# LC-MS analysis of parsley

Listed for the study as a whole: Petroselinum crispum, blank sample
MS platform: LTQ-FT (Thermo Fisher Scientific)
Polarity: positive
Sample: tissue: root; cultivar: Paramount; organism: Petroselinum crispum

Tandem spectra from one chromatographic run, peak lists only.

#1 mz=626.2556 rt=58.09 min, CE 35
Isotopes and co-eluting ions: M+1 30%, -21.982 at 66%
   mass/charge       Relative
=============================
       479.196             11
       608.228            100

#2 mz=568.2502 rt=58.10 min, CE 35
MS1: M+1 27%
   mass/charge       Relative
=============================
       241.252              3
       388.368              5
       400.208              3
       403.324              4
       421.278             26
       474.339              5
       475.274             24
       506.440              6
       532.384              4
       550.207            100

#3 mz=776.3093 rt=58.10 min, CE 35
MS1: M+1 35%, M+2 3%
   mass/charge       Relative
=============================
       433.273             21
       597.196             61
       611.295             29
       615.203             69
       628.483             27
       629.369             41
       647.301            100
       701.386             53
       744.418             86
       758.261             37

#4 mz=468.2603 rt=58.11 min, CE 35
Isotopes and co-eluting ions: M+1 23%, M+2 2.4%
   mass/charge       Relative
=============================
       189.112              3
       217.201              5
       290.229             15
       300.272             14
       318.249             25
       328.181              3
       336.323              5
       367.210             12
       432.403              3
       450.308            100

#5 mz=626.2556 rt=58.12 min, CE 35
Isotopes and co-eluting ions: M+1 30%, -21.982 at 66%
   mass/charge       Relative
=============================
       479.221             10
       480.242              9
       608.242             96
       609.341            100

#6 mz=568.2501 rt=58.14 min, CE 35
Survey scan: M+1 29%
   mass/charge       Relative
=============================
       241.233              3
       388.415              3
       400.262              4
       403.354              3
       421.330             30
       474.465              4
       475.329             21
       506.435              8
       532.322              3
       550.213            100

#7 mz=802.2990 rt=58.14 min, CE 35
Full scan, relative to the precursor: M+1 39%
   mass/charge       Relative
=============================
       379.197              3
       508.205              3
       580.307              9
       655.273             48
       672.560              3
       673.364             11
       709.332              8
       740.545              6
       783.588             18
       784.334            100

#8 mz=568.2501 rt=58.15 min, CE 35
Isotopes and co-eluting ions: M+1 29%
   mass/charge       Relative
=============================
       241.222              2
       388.395              4
       403.273              3
       421.305             20
       475.332             15
       506.330              6
       532.302              3
       550.252            100
       551.336              3

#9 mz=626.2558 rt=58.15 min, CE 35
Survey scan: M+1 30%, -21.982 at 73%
   mass/charge       Relative
=============================
       479.211              6
       480.229             12
       595.319              2
       608.383             53
       609.303            100

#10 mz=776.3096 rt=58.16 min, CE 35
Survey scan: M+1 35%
   mass/charge       Relative
=============================
       433.265             16
       597.278             46
       611.380             23
       615.255             57
       629.260             46
       647.269            100
       701.356             46
       744.275             75
       745.363             16
       758.275             29

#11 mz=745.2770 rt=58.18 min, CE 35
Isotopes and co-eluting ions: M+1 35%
   mass/charge       Relative
=============================
       277.158              8
       383.185              7
       400.162             14
       570.359              5
       580.353              8
       598.209            100
       615.461              9
       616.253             16
       726.461             17
       727.395             68

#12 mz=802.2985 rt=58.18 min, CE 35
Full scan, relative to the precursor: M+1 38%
   mass/charge       Relative
=============================
       379.126              4
       580.317              9
       654.549              7
       655.417             50
       672.440              3
       673.291             15
       709.391             10
       740.463              6
       783.575             17
       784.327            100

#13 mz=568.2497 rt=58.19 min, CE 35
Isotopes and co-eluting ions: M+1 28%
   mass/charge       Relative
=============================
       241.256              2
       388.344              4
       403.240              2
       421.255             20
       439.106              2
       475.258             14
       506.325              5
       532.306              4
       550.255            100
       551.293              2

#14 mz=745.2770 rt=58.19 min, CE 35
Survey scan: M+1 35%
   mass/charge       Relative
=============================
       277.207              8
       383.118              9
       400.147             16
       570.336              6
       580.339              9
       598.318            100
       599.344              5
       616.171             24
       727.306             73
       728.338              5

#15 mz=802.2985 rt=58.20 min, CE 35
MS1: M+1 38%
   mass/charge       Relative
=============================
       379.241              4
       508.149              4
       580.241              9
       655.339             57
       656.306             10
       673.262             19
       709.266              8
       740.365              5
       784.288            100
       785.347             21

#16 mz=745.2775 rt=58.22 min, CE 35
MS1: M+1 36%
   mass/charge       Relative
=============================
       277.216              8
       383.220              8
       400.293             17
       570.389              9
       580.227             11
       597.505             15
       598.318            100
       616.345             18
       726.463             14
       727.337             62

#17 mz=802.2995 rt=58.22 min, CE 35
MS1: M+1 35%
   mass/charge       Relative
=============================
       379.161              5
       508.308              3
       580.244             11
       655.253             76
       672.526              5
       673.296             16
       709.282              8
       766.371              3
       783.536             19
       784.349            100

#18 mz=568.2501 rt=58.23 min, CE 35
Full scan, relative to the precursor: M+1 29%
   mass/charge       Relative
=============================
       241.182              2
       372.232              2
       388.310              4
       403.385              2
       421.240             21
       475.333             14
       506.374              7
       532.275              4
       550.266            100
       551.306              3

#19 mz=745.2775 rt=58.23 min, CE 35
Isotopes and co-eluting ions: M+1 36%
   mass/charge       Relative
=============================
       277.207              8
       383.139             10
       400.215             18
       529.292              5
       570.357              7
       580.297             10
       598.300            100
       599.310              5
       616.184             25
       727.322             62

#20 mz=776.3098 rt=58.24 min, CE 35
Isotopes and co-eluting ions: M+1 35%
   mass/charge       Relative
=============================
       597.251             44
       611.375             23
       615.231             57
       629.263             54
       647.258            100
       648.346             18
       701.375             46
       744.313             80
       745.309             18
       758.299             30

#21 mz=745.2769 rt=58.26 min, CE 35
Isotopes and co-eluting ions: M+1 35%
   mass/charge       Relative
=============================
       277.212              9
       382.993             13
       400.132             23
       570.325              9
       580.334             12
       597.626             20
       598.349            100
       616.211             24
       726.475             14
       727.336             62

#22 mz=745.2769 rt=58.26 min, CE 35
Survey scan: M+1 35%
   mass/charge       Relative
=============================
       277.298              7
       383.019             12
       400.235             18
       529.299              5
       570.368              6
       580.350             10
       598.331            100
       599.269              4
       616.191             23
       727.321             56

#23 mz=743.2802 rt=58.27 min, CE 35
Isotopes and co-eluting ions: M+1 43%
   mass/charge       Relative
=============================
       398.287             20
       433.261             29
       567.258             17
       595.302             39
       596.304            100
       613.299             54
       614.356             34
       667.353             15
       724.311             38
       725.338             61

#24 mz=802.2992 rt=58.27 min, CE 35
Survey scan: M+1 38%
   mass/charge       Relative
=============================
       379.187              4
       508.266              4
       580.250              9
       655.323             80
       656.354              4
       673.331             17
       709.285              7
       727.278              4
       784.292            100
       785.305              8

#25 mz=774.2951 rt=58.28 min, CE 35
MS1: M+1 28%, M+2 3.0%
   mass/charge       Relative
=============================
       542.180              2
       595.337              4
       609.437              3
       613.280              4
       627.234            100
       645.216             41
       699.314             25
       724.272              3
       742.380             10
       756.318             11

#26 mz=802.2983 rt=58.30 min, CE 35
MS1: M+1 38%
   mass/charge       Relative
=============================
       379.112              4
       508.254              3
       580.274             10
       655.330             89
       656.307              3
       673.281             16
       709.435              7
       727.241              5
       784.301            100
       785.302              4

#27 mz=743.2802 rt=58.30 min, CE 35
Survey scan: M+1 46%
   mass/charge       Relative
=============================
       398.348             15
       433.276             25
       567.329             23
       568.315             15
       595.317             33
       596.291            100
       613.302             42
       614.233             28
       724.284             36
       725.297             56

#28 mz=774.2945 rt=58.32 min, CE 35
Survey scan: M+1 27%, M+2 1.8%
   mass/charge       Relative
=============================
       542.185              4
       595.345              5
       609.353              3
       613.298              4
       627.260            100
       645.243             71
       699.378             33
       724.263              4
       742.249             12
       756.289             17

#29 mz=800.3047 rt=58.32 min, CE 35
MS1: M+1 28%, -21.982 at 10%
   mass/charge       Relative
=============================
       377.137              2
       578.269              9
       596.227              4
       653.276             89
       670.777              4
       671.460             24
       707.294              7
       725.318              5
       764.334              3
       782.286            100

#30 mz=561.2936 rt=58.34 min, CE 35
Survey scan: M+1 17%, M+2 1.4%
   mass/charge       Relative
=============================
       389.228            100
       407.030              4
       415.290              7
       544.311              3
